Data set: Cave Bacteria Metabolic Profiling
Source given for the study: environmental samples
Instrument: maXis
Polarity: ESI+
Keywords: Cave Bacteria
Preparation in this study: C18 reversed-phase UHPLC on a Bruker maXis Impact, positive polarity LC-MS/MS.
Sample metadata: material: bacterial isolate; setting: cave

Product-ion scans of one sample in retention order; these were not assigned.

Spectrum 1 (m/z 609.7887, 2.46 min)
Top, >60%: 215.139
High, 25-60%: 244.165
Mid, 5-25%: 167.082 195.076 196.061 213.087 216.143 217.133 226.154 277.084 488.285
Low, <5%: 102.054 110.072 129.102 147.113 156.076 169.134 178.052 185.093 241.083 244.130 245.129 245.166 259.076 310.139 338.131 391.232 455.211

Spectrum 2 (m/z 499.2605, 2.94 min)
Top, >60%: 217.119 474.211
High, 25-60%: 110.072 191.083 314.171 346.152 363.178 446.215 475.212
Mid, 5-25%: 129.103 155.090 156.077 181.098 183.151 195.114 199.109 209.093 215.139 218.122 266.125 296.160 300.149 302.161 315.174 318.156 347.154 364.179 447.218

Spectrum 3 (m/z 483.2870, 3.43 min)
Top, >60%: 215.140
High, 25-60%: 183.149 211.144
Mid, 5-25%: 86.097 126.055 167.118 169.132 184.152 195.114 216.143 229.154 230.113 294.181 308.197 312.192 391.233 409.243 440.251
Low, <5%: 98.060 129.103 171.114 212.104 212.147 288.162 313.149 316.186 365.223 426.270

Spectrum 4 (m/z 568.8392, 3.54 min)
Top, >60%: 230.114
High, 25-60%: 226.120 243.135 468.246
Mid, 5-25%: 116.071 129.102 133.062 198.125 213.088 215.140 227.121 229.155 231.118 244.136 339.203 356.219 469.248
Low, <5%: 86.097 102.056 115.088 183.149 197.129 200.175 211.146 217.132 357.216 440.250 455.291

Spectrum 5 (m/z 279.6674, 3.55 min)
Top, >60%: 120.081
High, 25-60%: 171.149 182.118
Mid, 5-25%: 98.061 103.055 121.084 126.055 169.132 180.102 195.111 199.144 263.139
Low, <5%: 91.054 93.072 107.049 135.106 138.130 148.078 166.083 167.117 172.152 181.108 183.121 197.127 200.142 201.128 217.135

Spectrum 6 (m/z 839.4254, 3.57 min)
Top, >60%: 284.124 337.223 365.218 595.309 839.432
High, 25-60%: 155.081 231.097 245.128 397.207 594.322 596.311 609.337 643.328
Mid, 5-25%: 183.148 217.131 229.155 230.112 252.133 256.128 326.207 338.226 360.192 366.219 369.212 398.212 496.272 610.338 644.330

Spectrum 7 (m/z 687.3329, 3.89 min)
Top, >60%: 229.155
Mid, 5-25%: 110.071 167.081 183.149 211.144 212.103 217.083 223.155 230.157 251.150 439.291 440.249 461.286 534.217 685.367
Low, <5%: 120.081 171.076 184.108 185.093 189.087 252.153 282.087 288.121 309.146 314.149 516.208 535.223 647.298

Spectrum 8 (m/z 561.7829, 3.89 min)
Top, >60%: 136.076
High, 25-60%: 217.133 230.113 235.143 263.137 264.142 360.191
Mid, 5-25%: 116.070 120.081 129.102 137.079 155.082 183.150 195.112 211.142 213.087 218.136 229.154 236.145 245.128 252.132 337.223 361.194 362.200 365.219 430.718 502.263 527.295

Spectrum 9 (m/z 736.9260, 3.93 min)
Top, >60%: 213.124
Mid, 5-25%: 116.071 183.149 197.129 200.140 214.127 229.153 326.206 638.347
Low, <5%: 155.081 169.132 201.136 211.143 215.135 228.134 230.113 244.129 257.128 261.123 308.198 312.191 360.189 409.242 537.301 620.334 621.343 639.350

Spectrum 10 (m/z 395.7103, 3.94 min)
Top, >60%: 136.076 217.134
High, 25-60%: 120.081 155.082 229.155 233.129 245.128 261.123
Mid, 5-25%: 91.055 110.071 119.049 127.088 132.081 137.077 148.076 183.091 183.150 218.136 234.131 246.131 257.128 273.121 286.174 290.150 302.148 318.144 371.208 390.181

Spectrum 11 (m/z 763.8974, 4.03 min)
Top, >60%: 244.129
Mid, 5-25%: 136.076 147.077 155.081 183.149 211.143 217.133 227.101 229.155 230.113 235.144 245.130 263.138 282.107 326.205 337.223 360.189 365.217 413.199 538.356 609.338 656.324 657.324
Low, <5%: 252.134 357.214 366.222 385.208 399.202

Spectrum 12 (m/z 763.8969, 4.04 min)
Top, >60%: 244.129
Mid, 5-25%: 147.076 155.081 183.149 211.145 217.134 227.102 229.153 235.144 245.131 263.138 326.207 337.223 360.190 365.217 538.362 609.337 656.324
Low, <5%: 130.049 136.077 230.115 246.133 252.134 300.118 357.213 366.223 395.194 399.203

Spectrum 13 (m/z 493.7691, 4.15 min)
Top, >60%: 116.071 136.076 155.082 217.133
High, 25-60%: 183.148 229.154 235.145 245.129 252.133 337.221 365.215 399.201
Mid, 5-25%: 110.071 120.081 127.087 171.150 213.089 227.114 233.130 240.169 246.132 261.121 263.140 264.141 268.166 360.190 366.219 400.208

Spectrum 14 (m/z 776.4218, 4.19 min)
Top, >60%: 229.154 245.114
High, 25-60%: 116.070 155.083 183.150 211.145 215.139 217.132 227.098 230.114 244.130 263.138 326.205 342.184 530.293 583.320 774.430
Mid, 5-25%: 126.054 212.141 231.097 296.200 314.162 337.221 365.217 397.238 412.222 439.290 455.268

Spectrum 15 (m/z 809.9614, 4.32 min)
Top, >60%: 360.190
High, 25-60%: 263.138
Mid, 5-25%: 195.111 200.139 264.142 361.194 459.259 638.347
Low, <5%: 120.081 126.055 166.085 169.132 183.147 197.128 211.143 228.133 229.152 230.115 244.129 308.196 326.207 362.197 409.243 537.298 620.340 639.349

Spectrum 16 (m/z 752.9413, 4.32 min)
Top, >60%: 360.191
High, 25-60%: 263.138 361.193
Mid, 5-25%: 126.053 183.148 197.127 211.145 229.154 230.112 264.141 409.242 638.347 751.432
Low, <5%: 86.097 169.132 195.112 215.139 217.131 296.196 308.197 326.206 362.194 383.228 421.275 459.260 537.300 541.305 620.341

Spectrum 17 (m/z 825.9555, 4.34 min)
Top, >60%: 344.182
High, 25-60%: 227.100 229.155 230.113 244.128 326.207 360.192 583.323 707.406 725.416
Mid, 5-25%: 120.081 183.149 197.129 199.107 200.138 211.145 215.138 229.119 245.129 263.138 296.197 331.159 345.184 455.262 584.324 693.357 708.400 726.418

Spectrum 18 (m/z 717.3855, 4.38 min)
Top, >60%: 245.113
High, 25-60%: 169.134 310.139 381.212 409.207 508.274 583.322
Mid, 5-25%: 120.081 170.135 197.128 217.134 229.153 246.118 268.199 292.127 296.198 326.207 342.179 410.212 427.268 455.263 456.270 472.289 480.279 486.268 509.281 584.325 607.341

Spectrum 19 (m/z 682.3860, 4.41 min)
Top, >60%: 360.191
High, 25-60%: 226.118 229.152 263.139 340.160 453.242
Mid, 5-25%: 116.071 120.081 169.134 173.126 183.150 195.112 197.128 211.144 215.140 227.123 230.112 255.113 256.116 264.141 296.194 308.196 325.136 326.204 361.194 425.256 620.339 653.360

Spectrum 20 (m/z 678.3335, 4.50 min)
Top, >60%: 325.139 353.135
High, 25-60%: 183.149 211.143 326.206
Mid, 5-25%: 116.070 184.151 212.148 229.154 258.062 326.145 327.207 354.135 450.184 563.270
Low, <5%: 86.099 110.073 120.081 215.142 240.051 244.128 263.138 307.131 352.148 451.189 535.267 564.266 675.349

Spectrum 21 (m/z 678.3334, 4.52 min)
Top, >60%: 183.149 211.143 325.140
High, 25-60%: 353.135
Mid, 5-25%: 116.071 184.152 212.147 229.154 240.051 258.062 259.066 326.143 326.206 354.137 450.187 563.267
Low, <5%: 215.138 230.159 241.050 244.130 327.207 355.141 451.195 535.276 564.274 675.355 678.334

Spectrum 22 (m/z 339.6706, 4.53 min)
Top, >60%: 325.139
High, 25-60%: 116.071 167.060 185.070 240.051 258.060
Mid, 5-25%: 95.024 110.071 120.078 135.046 146.033 155.090 166.123 179.120 194.116 195.057 202.062 212.053 213.068 214.070 218.056 231.125 257.079 259.067 260.074 283.097 296.102 326.143

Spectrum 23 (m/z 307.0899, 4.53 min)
Top, >60%: 307.087
High, 25-60%: 135.117 182.086 183.092 205.203
Mid, 5-25%: 82.075 83.083 86.098 87.958 93.068 95.085 109.100 115.091 120.083 121.100 131.116 149.133 154.022 166.078 167.064 170.054 174.106 177.085 181.077 185.069 207.095 247.158 281.189

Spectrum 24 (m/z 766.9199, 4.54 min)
Top, >60%: 344.181 409.207 508.274 583.321
High, 25-60%: 169.133 199.109 227.102 229.152 310.139 342.181 381.211 410.207 455.263 509.276 584.325
Mid, 5-25%: 120.081 183.153 197.128 229.115 245.130 268.202 292.127 311.139 326.206 345.186 427.272 480.279 607.344

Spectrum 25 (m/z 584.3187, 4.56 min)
Top, >60%: 183.150 231.123
High, 25-60%: 211.143 229.154 259.119 263.138
Mid, 5-25%: 116.071 120.080 146.035 155.079 164.050 184.150 197.163 205.093 212.146 227.103 232.127 235.121 244.128 245.123 308.137 326.206 327.211 356.169 357.170 360.192 558.015
Low, <5%: 175.061

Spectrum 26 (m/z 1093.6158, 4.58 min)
Top, >60%: 344.181
High, 25-60%: 227.103 583.320 926.492
Mid, 5-25%: 199.106 200.140 229.116 229.151 244.127 247.128 314.182 326.167 326.204 342.182 345.183 360.190 454.228 455.263 456.269 472.238 584.321 638.343 865.479 866.462 927.501 928.488 1032.603
Low, <5%: 682.383

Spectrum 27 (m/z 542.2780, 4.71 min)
Top, >60%: 136.077 213.086
High, 25-60%: 116.069 155.081 183.148 187.109 217.133 229.155 233.141 245.127 266.129 284.162 312.155 337.222 365.215 475.219
Mid, 5-25%: 115.084 127.086 141.103 245.102 252.135 261.131 285.165 321.157 366.214 399.202 409.210 473.264

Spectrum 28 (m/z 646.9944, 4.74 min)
Top, >60%: 297.242 313.236
High, 25-60%: 162.074 229.152 428.212
Mid, 5-25%: 110.071 120.080 155.090 163.080 195.112 212.139 217.126 226.118 234.107 266.122 314.243 315.150 323.169 331.160 363.176 395.232 419.718 500.218 526.260 532.265 567.303 573.319 628.295

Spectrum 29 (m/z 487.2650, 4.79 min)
Top, >60%: 297.241
Mid, 5-25%: 83.085 98.985 123.116 129.101 135.117 139.112 149.131 155.009 163.149 173.022 205.194 223.207 255.162 279.234 295.187 297.195 298.245 306.125 313.233 315.253 316.256 324.132
Low, <5%: 107.085 125.101 225.158 249.118 299.248

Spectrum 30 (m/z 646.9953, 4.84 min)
Top, >60%: 226.120 229.156 266.121 278.148 363.176 428.211
High, 25-60%: 104.054 110.072 116.068 120.082 126.054 195.113 198.123 213.089 217.081 230.106 244.138 251.145 263.136 268.164 296.157 315.658 331.161 360.188 395.227 429.217 607.826 616.839

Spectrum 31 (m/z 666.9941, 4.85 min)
Top, >60%: 244.127 341.179 622.022
High, 25-60%: 183.149 195.115
Mid, 5-25%: 110.076 120.083 126.054 147.078 181.098 229.156 230.116 245.128 252.073 266.129 278.149 314.165 331.153 342.180 360.186 361.130 363.173 388.169 449.165 493.240 511.223 538.239 542.265

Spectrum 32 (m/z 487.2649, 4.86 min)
Top, >60%: 297.241
Mid, 5-25%: 98.984 109.101 123.117 135.116 149.134 155.010 173.019 205.195 223.206 239.198 298.245 313.236 315.252
Low, <5%: 95.086 97.101 107.084 121.102 139.110 147.119 150.136 193.196 203.177 229.044 247.056 299.249 314.238 316.256

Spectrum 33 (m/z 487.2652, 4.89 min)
Top, >60%: 297.241
High, 25-60%: 298.242
Mid, 5-25%: 95.086 98.985 109.102 110.072 129.103 130.061 134.078 135.117 155.009 156.088 163.144 181.164 185.070 205.195 211.141 223.205 226.112 245.131 247.060 258.143 313.235 315.252 324.135 328.171 338.711 352.050

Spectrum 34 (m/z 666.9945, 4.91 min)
Top, >60%: 244.127 341.180
High, 25-60%: 110.070 120.079 183.154 209.092 217.133 229.154 230.113 278.147 296.165 326.211 342.184 493.237 622.027
Mid, 5-25%: 129.103 166.085 171.114 195.113 365.129 380.172 388.163 397.154 413.162 417.189 633.317 664.330 665.337

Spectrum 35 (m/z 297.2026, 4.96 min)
Top, >60%: 105.032 110.070
High, 25-60%: 77.039 116.077 167.117 186.128
Mid, 5-25%: 93.048 103.054 109.101 112.085 117.070 120.082 127.071 130.105 135.113 158.082 175.120 205.017 209.124 220.132 231.130 240.120 249.102 262.112 266.152 276.109 278.128 295.190

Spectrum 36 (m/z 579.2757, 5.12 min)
Top, >60%: 432.207 579.280
High, 25-60%: 129.104 335.154 382.171 433.206
Mid, 5-25%: 95.056 106.051 120.074 153.064 159.097 166.088 192.097 227.185 233.096 235.104 244.128 262.105 309.200 310.124 323.135 336.176 364.161 383.177 386.827 425.182 487.387 495.291

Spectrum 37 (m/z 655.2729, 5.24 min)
Top, >60%: 655.272
Low, <5%: 84.048 85.029 101.073 104.054 110.072 158.092 166.062 183.147 217.114 229.155 230.113 243.132 260.136 262.147 263.138 279.139 309.204 345.189 360.190 373.211 393.694 452.291 453.226 512.281 596.259 597.264 622.020

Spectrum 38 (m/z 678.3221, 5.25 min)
Top, >60%: 183.150 211.143 325.128 353.122
High, 25-60%: 258.051 326.206
Mid, 5-25%: 116.070 212.146 217.118 226.121 229.155 230.156 240.040 241.045 259.052 263.130 269.063 278.149 296.157 325.201 326.131 327.127 327.209 354.124 355.134 368.262 450.175 563.256

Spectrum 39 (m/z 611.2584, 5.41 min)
Top, >60%: 285.241
High, 25-60%: 286.243
Mid, 5-25%: 91.914 95.088 109.099 129.105 136.074 155.008 183.150 223.019 223.081 229.157 229.217 239.167 244.129 247.220 266.126 283.094 284.160 288.256 308.347 328.138 356.134 380.457 442.111 529.730 540.374 583.259

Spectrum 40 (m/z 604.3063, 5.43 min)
Top, >60%: 271.225
High, 25-60%: 162.075
Mid, 5-25%: 96.080 99.069 109.100 116.075 136.090 139.089 144.063 163.073 177.128 193.147 195.004 229.147 247.056 268.962 272.228 273.122 274.970 285.155 294.179 311.217 414.159 453.192 478.663
Low, <5%: 85.031 101.075 183.108

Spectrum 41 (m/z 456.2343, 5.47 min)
Top, >60%: 271.225
Mid, 5-25%: 98.982 106.047 109.104 110.074 110.101 121.039 123.117 127.029 137.085 142.077 155.009 159.119 167.087 168.062 173.022 181.113 185.073 196.043 267.120 272.233 281.113 284.132 284.216 287.170 291.064 311.177 345.195

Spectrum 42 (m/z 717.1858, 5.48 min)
Top, >60%: 644.157 646.158 657.169 717.184
High, 25-60%: 645.161 659.165
Mid, 5-25%: 226.123 229.146 256.135 341.207 361.188 407.190 455.209 487.204 585.137 587.138 622.023 626.176 639.161 642.138 647.154 658.166 660.163 679.755 681.173 701.177 702.174 703.163

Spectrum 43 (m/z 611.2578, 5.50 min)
Top, >60%: 285.242
Mid, 5-25%: 98.986 155.010 286.245
Low, <5%: 84.083 95.090 123.113 125.061 134.943 137.132 173.022 211.033 229.048 229.222 234.979 280.135 280.156 287.247 291.006 302.093 309.015 339.161 365.039 371.202 421.236 468.184 487.199 525.292

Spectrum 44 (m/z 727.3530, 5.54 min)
Top, >60%: 374.160
High, 25-60%: 183.148 211.143 326.208 375.163 402.153
Mid, 5-25%: 116.069 184.157 229.153 244.170 261.076 289.070 307.083 326.265 359.140 402.208 403.158 499.209
Low, <5%: 212.146 230.110 248.125 289.095 434.230 500.199 500.317 541.767 612.281 709.356

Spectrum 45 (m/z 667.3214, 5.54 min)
Top, >60%: 264.113 292.108
Mid, 5-25%: 265.117 293.110 622.028
Low, <5%: 167.056 185.071 195.054 213.066 244.143 264.173 266.117 292.162 623.042

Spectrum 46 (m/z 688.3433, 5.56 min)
Top, >60%: 183.148 211.143 335.149
High, 25-60%: 268.072 326.205 336.151 363.143
Mid, 5-25%: 116.071 184.152 212.147 229.154 250.060 251.064 279.088 327.210 364.145 460.196 461.198
Low, <5%: 210.780 230.160 267.083 269.075 285.239 335.195 337.153 545.284 573.277 574.278

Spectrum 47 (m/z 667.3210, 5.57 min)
Top, >60%: 264.113 292.107
Mid, 5-25%: 265.115 266.118 293.112 360.196 622.027 623.024
Low, <5%: 83.063 110.076 120.087 129.106 146.069 184.113 185.068 201.122 213.065 235.115 245.142 341.180 377.215 413.177 414.284 443.520 448.196 458.233 463.011 476.244

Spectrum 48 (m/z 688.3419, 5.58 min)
Top, >60%: 183.149 211.144 335.149 363.143
High, 25-60%: 268.072
Mid, 5-25%: 116.070 184.151 212.148 229.155 250.060 267.085 269.074 279.092 326.205 336.153 364.146 460.197 461.198 573.280
Low, <5%: 102.073 105.033 168.072 282.133 453.181 540.004 545.293 574.293 622.026

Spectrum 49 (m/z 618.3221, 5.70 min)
Top, >60%: 285.242 540.004
High, 25-60%: 162.076 477.988
Mid, 5-25%: 144.065 173.019 247.057 274.969 286.244 289.941 299.255 331.952 333.949 351.959 393.970 413.975 415.973 455.986 457.980 475.992 558.013
Low, <5%: 155.011 269.936 287.945 291.938 318.010 349.960 421.229

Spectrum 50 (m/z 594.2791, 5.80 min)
Top, >60%: 299.257
Mid, 5-25%: 155.010 234.977 291.002 300.260 309.012
Low, <5%: 98.985 173.022 268.263 301.264 309.201 327.021 594.276

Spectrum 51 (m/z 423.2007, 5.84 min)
Top, >60%: 280.143 285.240
Mid, 5-25%: 95.087 98.985 155.008 167.060 185.071 195.055 213.067 254.247 281.145 308.142
Low, <5%: 109.100 132.083 186.076 191.175 193.197 212.082 216.062 224.085 229.212 262.134 280.187 282.152 286.247 309.143 314.211 374.098
